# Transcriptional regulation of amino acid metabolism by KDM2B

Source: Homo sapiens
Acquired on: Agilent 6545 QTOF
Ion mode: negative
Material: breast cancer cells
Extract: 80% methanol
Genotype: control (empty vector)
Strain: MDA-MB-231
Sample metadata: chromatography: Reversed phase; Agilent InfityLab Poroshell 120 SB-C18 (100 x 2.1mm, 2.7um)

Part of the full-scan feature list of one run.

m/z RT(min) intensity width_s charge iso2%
537.8570 1.23 1.9e5 3 - -
515.9117 1.23 1.9e5 3 - -
126.0017 1.23 1.9e5 5 - -
503.8787 1.23 1.8e5 4 - -
643.8221 1.23 1.6e5 4 - -
192.9875 1.23 1.5e5 5 - -
306.9683 1.23 1.4e5 3 - -
412.0310 1.23 1.4e5 4 - -
387.0701 1.23 1.4e5 3 - -
469.9889 1.23 1.3e5 3 - -
705.8221 1.23 1.2e5 3 - -
536.7859 1.23 1.2e5 3 - -
345.0880 1.23 1.1e5 4 - -
174.0874 1.23 1.0e5 3 - -
516.9502 1.23 9.9e4 3 - -
512.9086 1.23 8.2e4 5 - -
594.7448 1.23 8.1e4 4 - -
307.1145 1.24 3.7e5 6 - -
247.0565 1.24 3.5e5 3 - -
281.9783 1.24 3.1e5 3 - -
625.8814 1.24 3.1e5 3 - -
527.9046 1.24 2.9e5 4 - -
372.8634 1.24 2.9e5 4 - -
343.0907 1.24 2.9e5 6 - -
563.8798 1.24 2.6e5 3 - -
572.7625 1.24 2.4e5 4 - -
574.7605 1.24 2.4e5 3 - -
323.0783 1.24 2.1e5 3 - -
454.9503 1.24 2.0e5 3 - -
405.0912 1.24 1.9e5 3 - -
541.8992 1.24 1.9e5 3 - -
497.9716 1.24 1.8e5 3 - -
634.7636 1.24 1.8e5 3 - -
117.0178 1.24 1.7e5 5 - -
475.9894 1.24 1.5e5 3 - -
516.8023 1.24 1.4e5 4 - -
565.8773 1.24 9.7e4 3 - -
197.0213 1.25 3.0e5 7 - -
674.7809 1.25 2.2e5 3 - -
225.0610 1.25 1.9e5 15 - -
867.9735 1.25 1.9e5 5 - -
430.8223 1.25 1.7e5 3 - -
377.0853 1.25 1.6e5 7 - -
264.8373 1.25 1.4e5 3 - -
632.7184 1.25 1.3e5 4 - -
452.0488 1.25 1.3e5 3 - -
374.8605 1.25 1.2e5 3 - -
542.4517 1.25 1.1e5 4 - -
212.0226 1.25 9.4e4 8 - -
257.8108 1.25 8.5e4 4 - -
356.1192 1.25 7.0e4 3 - -
406.0754 1.26 3.7e5 5 - -
157.0355 1.26 3.4e5 3 - -
366.0572 1.26 2.8e5 8 - -
428.0577 1.26 2.4e5 5 - -
309.1016 1.26 2.2e5 8 - -
171.0052 1.26 2.2e5 6 - -
259.0222 1.26 2.1e5 3 - -
824.0094 1.26 1.7e5 5 - -
749.0182 1.26 1.4e5 8 - -
845.9915 1.26 1.3e5 5 - -
368.0535 1.26 1.3e5 5 - -
521.9690 1.26 1.2e5 5 - -
304.9442 1.26 1.0e5 5 - -
478.8274 1.26 1.0e5 3 - -
571.4310 1.26 1.0e5 4 - -
511.4508 1.26 1.0e5 5 - -
543.9513 1.26 9.4e4 3 - -
987.9301 1.26 8.1e4 3 - -
499.9882 1.26 7.8e4 5 - -
706.9890 1.26 7.7e4 8 - -
526.0344 1.26 7.4e4 3 - -
436.9650 1.26 7.3e4 6 - -
222.0070 1.27 2.5e5 3 - -
300.0488 1.27 2.3e5 7 - -
286.9337 1.27 1.3e5 5 - -
122.9742 1.27 1.2e5 4 - -
253.0495 1.27 1.1e5 10 - -
233.0773 1.29 3.7e5 5 - -
166.0378 1.29 3.7e5 4 - -
203.0663 1.29 2.8e5 4 - -
135.8934 1.29 1.2e5 7 - -
347.9968 1.29 1.1e5 3 - -
260.0883 1.29 8.2e4 5 - -
188.0198 1.29 7.8e4 3 - -
540.4303 1.29 7.5e4 6 - -
193.8145 1.30 2.1e5 6 - -
704.0511 1.30 1.9e5 9 - -
89.0228 1.30 1.9e5 9 - -
153.8674 1.30 1.9e5 5 - -
458.9482 1.30 1.4e5 6 - -
318.0592 1.30 1.1e5 3 - -
282.7774 1.30 1.1e5 6 - -
155.8643 1.30 1.0e5 6 - -
201.0873 1.30 9.5e4 4 - -
283.0785 1.30 9.4e4 3 - -
480.4507 1.30 7.5e4 6 - -
288.9495 1.30 7.5e4 5 - -
759.1268 1.30 6.9e4 4 - -
570.4085 1.30 6.5e4 8 - -
599.3872 1.30 6.2e4 3 - -
303.0324 1.30 5.1e4 5 - -
241.0111 1.30 4.3e4 4 - -
344.0752 1.31 2.0e5 6 - -
410.7415 1.31 1.9e5 4 - -
384.7178 1.31 1.8e5 6 - -
352.7833 1.31 1.6e5 6 - -
522.9528 1.31 1.6e5 10 - -
727.0367 1.31 1.5e5 9 - -
226.9488 1.31 1.4e5 6 - -
459.9698 1.31 1.3e5 6 - -
368.9994 1.31 1.2e5 8 - -
191.0190 1.31 1.2e5 5 - -
539.4087 1.31 1.2e5 6 2 -
269.0544 1.31 1.1e5 6 - -
568.3880 1.31 1.1e5 5 1 -
544.9359 1.31 1.0e5 8 - -
382.7213 1.31 9.0e4 6 - -
278.9610 1.31 8.9e4 2 - -
510.4291 1.31 8.8e4 7 - -
468.7009 1.31 8.6e4 6 - -
346.0716 1.31 8.0e4 6 - -
169.8330 1.31 7.7e4 6 - -
167.8356 1.31 7.6e4 6 - -
530.6996 1.31 7.5e4 3 - -
380.0154 1.31 6.8e4 5 - -
480.9305 1.31 6.8e4 6 - -
131.0335 1.31 6.3e4 5 - -
470.6975 1.31 5.8e4 5 - -
426.0132 1.31 5.1e4 5 - -
366.8742 1.31 4.7e4 6 - -
596.3460 1.31 4.6e4 5 - -
192.0328 1.32 3.9e5 8 - -
242.9842 1.32 2.4e5 3 - -
149.0443 1.32 2.1e5 8 - -
178.0361 1.32 1.4e5 4 - -
418.9287 1.32 1.4e5 6 - -
116.0338 1.32 1.0e5 11 - -
342.7338 1.32 8.9e4 6 - -
442.6770 1.32 8.5e4 7 - -
224.9331 1.32 7.9e4 8 - -
289.0695 1.32 7.9e4 4 - -
376.8355 1.32 7.6e4 5 - -
500.6356 1.32 6.9e4 6 - -
538.8882 1.32 5.9e4 6 - -
400.6923 1.32 5.5e4 6 - -
737.0255 1.32 5.4e4 5 - -
526.6586 1.32 5.1e4 5 - -
354.7798 1.32 5.0e4 3 - -
340.7364 1.32 4.9e4 5 - -
420.9267 1.32 4.8e4 6 - -
538.4098 1.32 4.6e4 7 - -
287.0522 1.33 2.2e5 10 - -
234.9921 1.33 1.7e5 3 - -
296.8946 1.33 1.6e5 9 - -
460.9531 1.33 1.6e5 6 - -
444.6740 1.33 1.2e5 5 - -
209.0227 1.33 9.0e4 4 - -
236.9891 1.33 8.4e4 3 - -
221.0594 1.33 8.0e4 3 - -
294.9479 1.33 7.6e4 3 - -
502.6330 1.33 7.3e4 6 - -
240.0015 1.33 7.2e4 5 - -
597.3676 1.33 6.4e4 4 - -
560.5915 1.33 6.1e4 5 - -
246.9155 1.33 5.9e4 6 - -
542.8905 1.33 5.8e4 4 - -
577.3567 1.33 5.4e4 4 - -
169.9929 1.33 4.7e4 6 - -
622.5911 1.33 4.4e4 3 - -
750.0201 1.33 4.3e4 4 - -
458.6512 1.33 3.9e4 4 - -
761.9469 1.33 3.7e4 4 - -
205.8390 1.34 2.2e5 6 - -
801.9327 1.34 2.0e5 6 1 -
482.9350 1.34 1.8e5 6 - -
140.9116 1.34 1.8e5 6 - -
114.0545 1.34 1.6e5 6 - -
274.1046 1.34 1.4e5 7 - -
208.0279 1.34 1.1e5 6 - -
807.9691 1.34 1.0e5 6 - -
865.9278 1.34 9.5e4 5 - -
425.0811 1.34 9.4e4 4 - -
508.4075 1.34 9.0e4 5 - -
537.3871 1.34 8.8e4 5 - -
688.5378 1.34 8.5e4 3 - -
316.8321 1.34 7.6e4 6 - -
566.3675 1.34 7.1e4 3 - -
714.9952 1.34 6.7e4 3 - -
484.9318 1.34 6.4e4 6 - -
462.9515 1.34 6.2e4 6 - -
859.8927 1.34 6.0e4 6 - -
536.3660 1.34 5.4e4 4 - -
562.5889 1.34 4.6e4 3 - -
600.8507 1.34 4.5e4 3 - -
440.6799 1.34 4.0e4 4 - -
548.3784 1.34 3.8e4 3 - -
745.9688 1.36 2.8e5 6 1 -
261.0727 1.36 2.8e5 9 - -
424.9774 1.36 2.7e5 8 - -
